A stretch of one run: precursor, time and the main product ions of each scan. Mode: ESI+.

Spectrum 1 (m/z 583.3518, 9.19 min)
139.968;10, 152.148;10, 194.909;10, 239.099;10, 242.920;11
266.148;11, 268.137;14, 281.131;21, 282.136;15, 289.002;10
330.880;10, 395.123;11, 415.164;15, 424.243;12, 425.218;11
518.318;12, 522.340;28, 583.350;100

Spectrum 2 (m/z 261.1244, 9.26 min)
76.909;8, 130.061;9, 130.996;7, 133.898;7, 146.055;19
147.064;23, 159.063;10, 174.904;8, 175.059;100, 176.064;29
177.060;7, 181.934;8, 184.203;10, 188.063;12, 189.068;7
190.080;7, 248.122;11, 248.998;8

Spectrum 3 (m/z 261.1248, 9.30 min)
59.891;9, 67.947;9, 88.877;8, 92.069;8, 94.116;8
117.954;8, 146.057;12, 147.065;26, 160.071;8, 175.058;100
176.060;14, 187.056;9, 188.063;21, 189.070;33, 203.088;11
223.126;10, 232.110;9, 261.125;26

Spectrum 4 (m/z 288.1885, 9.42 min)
109.990;5, 145.004;5, 146.059;15, 147.060;8, 154.085;5
175.058;46, 175.842;5, 176.060;18, 186.050;33, 188.065;21
188.086;5, 189.072;8, 200.061;7, 202.081;9, 214.072;5
263.142;5, 286.174;18, 288.187;100

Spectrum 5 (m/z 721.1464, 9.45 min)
158.960;30, 184.067;100, 212.089;15, 226.945;27, 242.923;21
369.207;16, 380.882;21, 452.816;15, 505.358;24, 517.761;16
538.799;15, 552.496;15, 559.785;21, 584.711;16, 688.718;15
696.539;15, 707.310;19, 721.151;20

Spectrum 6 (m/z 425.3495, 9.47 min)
173.005;14, 220.928;26, 222.905;16, 240.912;10, 242.917;12
276.851;12, 280.910;9, 288.147;9, 304.016;9, 305.227;14
312.716;14, 320.869;13, 331.198;9, 338.858;12, 344.834;9
353.217;10, 360.842;10, 425.348;100

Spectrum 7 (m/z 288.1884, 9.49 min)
65.893;6, 146.056;11, 147.064;22, 174.051;11, 174.925;8
175.058;93, 176.066;7, 184.076;7, 186.050;35, 187.053;24
188.063;22, 189.076;10, 200.072;7, 202.083;10, 213.110;7
215.083;7, 268.026;6, 288.188;100

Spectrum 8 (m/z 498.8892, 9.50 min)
64.094;13, 81.959;13, 126.948;13, 158.960;100, 162.014;12
163.018;14, 171.155;12, 226.944;97, 227.026;12, 227.948;11
228.946;12, 229.066;13, 286.690;13, 322.863;27, 390.849;18
434.774;12, 480.415;12, 496.828;15

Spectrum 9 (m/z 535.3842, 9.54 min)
129.983;8, 154.016;5, 199.164;5, 223.125;15, 228.125;4
254.213;6, 279.150;6, 280.151;5, 298.094;6, 367.077;4
429.783;5, 455.368;4, 512.803;4, 523.088;4, 526.857;4
532.846;4, 533.340;4, 535.382;100

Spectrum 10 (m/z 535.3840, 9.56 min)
164.043;14, 223.125;28, 252.997;14, 257.171;12, 265.957;11
299.049;11, 313.267;18, 330.916;12, 359.056;11, 360.050;10
382.829;10, 384.805;11, 395.036;13, 479.482;10, 497.936;16
521.415;11, 533.312;10, 535.385;100

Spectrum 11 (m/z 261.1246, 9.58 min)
117.048;12, 128.040;10, 134.832;11, 137.966;12, 144.117;10
146.054;22, 147.062;22, 175.058;100, 176.063;30, 177.063;12
186.048;11, 188.065;50, 202.083;12, 230.088;11, 233.096;10
247.122;10, 248.127;13, 261.125;21

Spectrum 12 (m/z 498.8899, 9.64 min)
90.974;16, 115.077;10, 132.064;9, 143.940;10, 158.882;9
158.960;74, 226.944;100, 295.934;9, 322.856;11, 323.860;10
328.947;9, 373.158;9, 445.284;10, 457.316;12, 464.274;9
496.316;19, 496.350;10, 497.333;11

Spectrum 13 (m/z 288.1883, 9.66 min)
47.920;5, 115.996;5, 123.978;5, 146.058;7, 147.063;7
159.091;5, 175.058;37, 176.061;11, 186.028;5, 186.050;28
187.054;10, 188.064;18, 189.072;7, 192.060;5, 200.067;12
202.085;9, 286.171;18, 288.189;100

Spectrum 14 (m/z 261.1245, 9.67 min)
107.005;9, 130.061;20, 131.064;11, 132.043;13, 134.839;10
139.001;9, 146.056;22, 147.062;19, 158.054;11, 159.063;11
162.060;13, 175.058;100, 176.066;68, 187.052;10, 188.064;34
189.074;27, 247.119;11, 261.126;24

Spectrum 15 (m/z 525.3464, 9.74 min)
158.958;7, 184.885;8, 193.875;6, 235.161;10, 284.136;7
285.142;100, 286.142;20, 288.144;6, 311.820;5, 312.163;11
313.172;93, 314.177;23, 315.174;6, 316.167;5, 331.166;5
467.059;5, 477.094;7, 525.343;35

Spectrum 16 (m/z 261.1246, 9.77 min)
100.925;8, 113.127;9, 130.063;12, 143.890;7, 144.086;7
147.068;26, 175.058;100, 176.061;17, 178.059;7, 188.064;22
189.068;7, 190.074;7, 200.106;6, 235.123;7, 245.115;6
248.128;13, 249.146;7, 261.125;16

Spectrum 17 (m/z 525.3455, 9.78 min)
226.943;17, 235.160;19, 243.148;16, 252.869;19, 263.195;16
270.178;29, 285.139;88, 286.141;27, 289.201;20, 313.173;100
313.220;16, 315.183;18, 357.202;20, 364.832;18, 390.259;17
459.230;16, 485.275;17, 525.347;34

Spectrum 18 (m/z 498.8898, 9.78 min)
110.061;7, 119.080;7, 149.065;8, 158.959;100, 191.041;7
213.102;7, 225.056;7, 226.944;58, 232.890;7, 247.203;7
282.135;8, 310.995;8, 322.867;9, 333.174;8, 340.882;7
468.315;7, 496.312;14, 497.333;9

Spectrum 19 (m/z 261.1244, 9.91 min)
82.893;13, 92.998;12, 119.069;12, 134.839;13, 146.849;11
147.063;48, 175.057;100, 176.065;17, 181.085;12, 188.064;17
188.132;11, 189.072;13, 190.074;21, 202.137;11, 246.106;16
248.124;12, 258.212;12, 261.127;27

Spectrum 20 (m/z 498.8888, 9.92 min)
120.956;9, 158.959;100, 159.962;9, 162.042;9, 226.946;80
277.103;8, 301.874;12, 322.863;14, 362.851;15, 379.276;8
384.828;8, 455.283;8, 456.319;8, 458.169;9, 496.319;10
496.822;14, 497.306;9, 497.337;14

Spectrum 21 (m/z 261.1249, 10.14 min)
119.061;11, 120.891;12, 130.062;10, 134.032;10, 147.066;16
148.069;9, 158.097;9, 163.044;10, 165.026;10, 174.045;9
175.059;100, 176.063;35, 188.067;37, 204.195;10, 246.106;22
247.113;9, 248.121;18, 261.122;22

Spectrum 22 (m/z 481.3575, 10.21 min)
167.094;6, 241.921;6, 261.177;5, 263.191;33, 264.195;9
265.207;7, 281.204;5, 282.275;6, 312.168;23, 313.173;32
314.172;9, 329.232;5, 343.211;6, 373.150;6, 439.382;5
443.326;5, 478.333;5, 481.357;100

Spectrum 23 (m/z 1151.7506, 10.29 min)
553.376;100, 554.380;35, 555.379;11, 556.379;4, 621.363;7
622.361;3

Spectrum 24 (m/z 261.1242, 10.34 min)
56.054;12, 92.920;12, 103.119;13, 118.060;13, 135.177;12
138.085;12, 146.060;16, 147.061;27, 175.057;100, 176.064;34
177.058;12, 188.063;22, 190.081;14, 232.132;13, 245.230;14
248.124;13, 249.136;14, 261.125;33

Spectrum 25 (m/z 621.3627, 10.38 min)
263.192;9, 313.173;100, 314.177;16, 315.169;5, 316.177;2
553.150;2, 553.376;60, 554.380;23, 555.380;6

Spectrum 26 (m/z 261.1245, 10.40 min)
55.935;9, 68.937;9, 70.935;10, 108.046;10, 110.128;9
133.046;18, 159.066;12, 162.055;12, 175.057;100, 176.060;10
177.020;9, 187.045;9, 188.061;23, 190.085;10, 238.994;10
247.128;9, 248.123;18, 261.123;35

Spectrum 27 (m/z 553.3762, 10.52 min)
263.191;10, 313.173;100, 314.176;21, 553.374;19

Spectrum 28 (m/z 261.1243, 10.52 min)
84.052;10, 107.947;9, 118.060;9, 134.053;9, 147.066;13
158.054;14, 174.053;15, 175.059;100, 176.062;24, 188.066;14
190.077;14, 245.112;8, 246.103;9, 247.122;9, 248.122;14
249.136;9, 259.133;10, 261.125;31

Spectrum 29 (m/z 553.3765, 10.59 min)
145.956;2, 149.822;2, 185.886;2, 216.926;2, 216.951;3
226.944;3, 263.192;9, 264.189;3, 281.192;3, 286.720;3
293.026;2, 312.171;4, 313.173;100, 314.177;16, 315.172;5
330.200;2, 551.335;6, 553.373;25

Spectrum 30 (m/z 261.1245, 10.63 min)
107.071;10, 146.059;31, 147.054;12, 161.038;9, 161.061;10
162.051;11, 175.058;100, 176.065;27, 187.054;10, 188.065;18
189.072;10, 190.075;19, 200.038;13, 202.148;10, 234.097;9
245.112;10, 248.119;13, 261.125;32

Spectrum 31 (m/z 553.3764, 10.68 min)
84.005;3, 142.092;3, 158.959;3, 177.206;3, 226.948;7
260.146;3, 263.190;12, 296.187;3, 306.940;3, 309.272;3
312.162;4, 313.172;100, 314.175;16, 315.175;5, 367.089;3
550.615;3, 551.344;10, 553.376;21

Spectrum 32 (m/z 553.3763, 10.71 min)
111.092;3, 158.958;4, 204.804;4, 226.948;3, 254.232;4
263.191;11, 304.130;4, 313.172;100, 314.176;14, 315.168;8
378.007;3, 437.503;3, 475.314;3, 484.185;3, 540.351;3
550.403;3, 551.344;5, 553.375;20

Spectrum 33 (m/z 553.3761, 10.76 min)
158.961;8, 216.919;8, 217.103;5, 226.944;8, 263.193;8
264.285;5, 270.177;7, 273.160;5, 310.732;5, 312.152;5
313.173;100, 314.176;20, 315.162;7, 343.248;5, 535.250;5
550.612;5, 551.355;8, 553.377;27

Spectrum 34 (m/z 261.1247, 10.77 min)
131.826;9, 146.055;19, 146.070;9, 147.065;9, 158.945;12
160.071;9, 174.996;8, 175.057;100, 176.058;19, 177.061;9
188.066;8, 190.083;9, 217.250;8, 245.111;14, 247.128;9
248.110;8, 249.771;8, 261.125;28

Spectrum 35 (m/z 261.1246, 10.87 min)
131.064;23, 146.057;28, 147.061;13, 148.064;10, 149.070;10
156.079;12, 158.051;11, 159.063;12, 162.047;11, 175.058;100
176.060;24, 177.068;11, 188.068;11, 189.069;12, 203.091;10
219.101;10, 245.120;12, 261.127;51

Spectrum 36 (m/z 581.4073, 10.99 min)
158.959;27, 189.833;19, 226.944;44, 242.915;39, 243.934;27
255.045;20, 286.169;30, 286.835;17, 291.224;16, 313.171;62
314.177;25, 330.877;24, 340.067;17, 341.204;100, 370.865;17
409.670;16, 531.240;17, 581.413;85

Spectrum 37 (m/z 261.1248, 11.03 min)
62.905;9, 146.050;7, 147.063;18, 159.058;12, 174.904;7
174.989;7, 175.057;100, 176.061;13, 177.065;8, 188.066;25
188.187;7, 189.074;7, 201.109;9, 232.902;9, 243.840;8
247.109;7, 248.128;7, 261.124;37

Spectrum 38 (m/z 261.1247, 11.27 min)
71.891;11, 79.880;10, 120.041;12, 122.096;11, 145.057;12
146.057;11, 147.062;29, 153.122;10, 175.059;100, 176.061;37
188.066;21, 194.185;13, 201.061;11, 202.080;12, 221.116;10
229.093;10, 241.068;11, 246.103;18

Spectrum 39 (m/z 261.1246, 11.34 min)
50.953;14, 61.030;14, 89.038;17, 118.060;20, 128.044;14
130.062;15, 142.066;15, 147.063;14, 151.103;13, 159.064;14
175.058;100, 176.060;36, 187.050;17, 188.063;17, 189.075;13
190.088;19, 248.125;21, 261.122;45

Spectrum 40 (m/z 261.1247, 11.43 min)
91.056;11, 99.089;13, 117.042;13, 125.066;12, 146.056;31
147.062;25, 149.090;12, 159.071;15, 162.050;13, 175.059;100
176.062;26, 178.158;14, 187.094;11, 189.071;23, 190.077;12
228.110;12, 237.239;16, 261.124;52

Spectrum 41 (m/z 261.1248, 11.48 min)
78.065;12, 80.088;11, 99.065;10, 116.069;11, 131.044;11
162.052;10, 175.058;100, 176.064;31, 178.043;12, 185.076;12
188.068;30, 189.070;11, 192.054;12, 220.918;10, 234.110;11
245.114;20, 259.114;11, 261.125;40

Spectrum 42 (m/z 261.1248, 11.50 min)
129.057;12, 133.051;10, 145.162;10, 146.054;11, 147.061;18
172.083;10, 175.058;100, 176.063;24, 188.060;15, 189.072;13
190.076;20, 202.095;11, 220.112;12, 246.103;11, 248.129;31
249.117;10, 259.208;12, 261.126;21

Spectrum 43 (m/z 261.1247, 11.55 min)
86.873;8, 87.914;9, 117.042;8, 126.827;9, 127.000;7
147.067;9, 150.087;10, 162.047;10, 175.059;100, 176.063;13
179.997;12, 188.068;23, 191.952;7, 245.114;16, 247.118;16
248.124;9, 249.146;9, 261.125;24

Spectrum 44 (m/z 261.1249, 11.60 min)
58.069;7, 105.856;7, 107.017;7, 108.022;8, 145.021;7
146.062;8, 147.066;13, 149.158;7, 158.056;8, 174.841;8
175.059;100, 176.060;8, 188.067;17, 215.101;8, 246.120;11
254.721;8, 259.127;8, 261.125;21

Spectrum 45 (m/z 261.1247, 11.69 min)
118.064;13, 130.060;12, 131.972;7, 143.173;7, 159.970;7
163.188;7, 171.106;8, 175.058;100, 176.061;14, 185.826;8
188.067;14, 189.069;11, 218.142;7, 234.115;7, 246.131;9
247.112;11, 248.125;12, 261.124;19

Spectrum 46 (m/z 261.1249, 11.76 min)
107.025;13, 134.057;13, 147.064;23, 147.842;14, 172.062;13
173.110;13, 175.056;100, 185.116;15, 188.065;31, 216.088;13
231.096;13, 234.127;13, 245.113;15, 246.119;21, 247.123;24
249.122;13, 259.133;13, 261.125;49

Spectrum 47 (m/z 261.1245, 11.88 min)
45.947;11, 89.934;13, 147.063;18, 147.189;11, 172.067;9
175.058;100, 176.068;31, 186.051;9, 188.067;11, 189.068;9
190.072;13, 200.075;11, 205.108;13, 221.105;10, 245.125;12
246.116;13, 247.078;9, 261.124;39

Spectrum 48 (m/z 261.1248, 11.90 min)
66.024;13, 80.887;13, 122.090;14, 146.093;14, 146.173;16
147.062;15, 175.058;100, 177.140;15, 188.061;27, 218.091;14
235.111;15, 245.113;17, 246.114;16, 247.123;15, 248.133;12
249.130;14, 259.146;14, 261.125;32

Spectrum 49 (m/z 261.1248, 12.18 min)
54.043;18, 78.948;13, 119.071;15, 132.075;14, 137.028;15
146.059;12, 147.064;12, 158.056;15, 175.058;100, 175.948;12
176.024;14, 176.062;32, 189.064;13, 233.096;26, 243.120;15
248.128;14, 256.779;14, 261.123;44

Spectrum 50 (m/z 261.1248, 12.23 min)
50.925;11, 53.911;10, 87.875;9, 90.974;13, 146.055;26
147.059;10, 148.074;11, 155.154;10, 174.056;12, 175.058;100
176.065;30, 188.069;24, 205.077;10, 218.034;12, 233.107;11
237.003;10, 250.800;9, 261.125;77

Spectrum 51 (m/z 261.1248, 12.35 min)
63.980;12, 113.841;12, 131.041;12, 147.065;13, 174.048;11
174.124;12, 175.057;100, 176.064;32, 188.067;28, 193.092;12
200.100;13, 202.086;16, 233.102;14, 245.100;18, 246.111;11
248.095;11, 248.128;22, 261.125;60

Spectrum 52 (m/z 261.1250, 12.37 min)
81.907;14, 86.000;15, 91.901;17, 92.120;13, 130.060;14
147.063;13, 160.066;14, 174.053;13, 175.058;100, 175.133;14
176.063;32, 188.067;40, 189.080;14, 215.165;15, 230.091;15
248.125;27, 259.117;13, 261.124;60

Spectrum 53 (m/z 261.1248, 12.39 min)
57.896;9, 132.054;9, 133.051;10, 146.057;15, 147.062;23
159.063;11, 175.059;100, 176.059;26, 186.122;9, 188.065;13
189.072;15, 190.083;10, 203.077;9, 233.103;10, 245.113;9
245.988;11, 248.125;16, 261.124;51

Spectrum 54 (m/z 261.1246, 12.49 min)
90.091;14, 93.923;14, 105.057;15, 118.060;13, 142.063;14
147.067;27, 158.054;11, 162.052;13, 167.110;13, 175.059;100
176.061;13, 186.057;12, 188.066;16, 189.068;11, 202.108;12
216.070;15, 245.113;15, 261.127;45

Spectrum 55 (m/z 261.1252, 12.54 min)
54.058;11, 85.961;11, 91.086;10, 117.148;10, 123.046;9
147.065;38, 148.016;10, 162.050;11, 167.115;9, 175.058;100
176.058;17, 181.018;11, 187.056;10, 188.064;16, 189.067;11
204.093;8, 245.117;10, 261.124;22

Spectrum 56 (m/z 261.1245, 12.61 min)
82.889;12, 113.044;12, 130.062;10, 133.051;11, 144.074;10
146.053;12, 147.060;24, 175.059;100, 176.060;11, 185.076;10
188.066;19, 189.075;10, 222.117;14, 232.250;15, 233.063;10
236.997;10, 245.111;21, 248.121;16

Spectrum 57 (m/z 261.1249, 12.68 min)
80.074;13, 92.059;13, 144.114;15, 146.049;13, 174.114;14
175.057;100, 176.062;12, 177.058;19, 187.054;13, 188.062;23
189.069;16, 190.077;13, 207.047;14, 223.215;12, 246.114;16
248.122;31, 259.207;14, 261.124;43

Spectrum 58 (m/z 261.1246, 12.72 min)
118.059;27, 145.050;24, 146.056;25, 147.065;40, 173.081;21
174.975;21, 175.057;100, 176.064;24, 188.069;22, 189.078;26
204.093;26, 207.102;21, 229.265;20, 237.947;23, 245.110;30
248.122;24, 258.113;21, 261.124;72

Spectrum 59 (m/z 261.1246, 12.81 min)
78.070;20, 87.080;14, 88.009;18, 110.024;15, 139.940;19
147.063;26, 148.074;15, 172.067;15, 175.058;100, 176.064;23
188.067;32, 189.072;39, 205.134;13, 221.108;14, 244.107;17
247.119;16, 258.148;22, 261.125;34

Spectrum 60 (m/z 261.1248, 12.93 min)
84.880;12, 92.945;11, 98.907;12, 109.074;13, 138.062;15
147.064;22, 148.064;12, 158.089;12, 175.058;100, 176.059;12
183.176;14, 184.073;17, 189.073;24, 190.085;13, 191.085;12
222.120;13, 246.123;16, 261.124;40

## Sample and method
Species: Pseudomonas aeruginosa
Acquired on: maXis
Extract: crude extract
Method: maXis
Strain: clinical isolate
Title: Pseudomonas aeruginosa clinic isolates crude extraction Dataset
Accession: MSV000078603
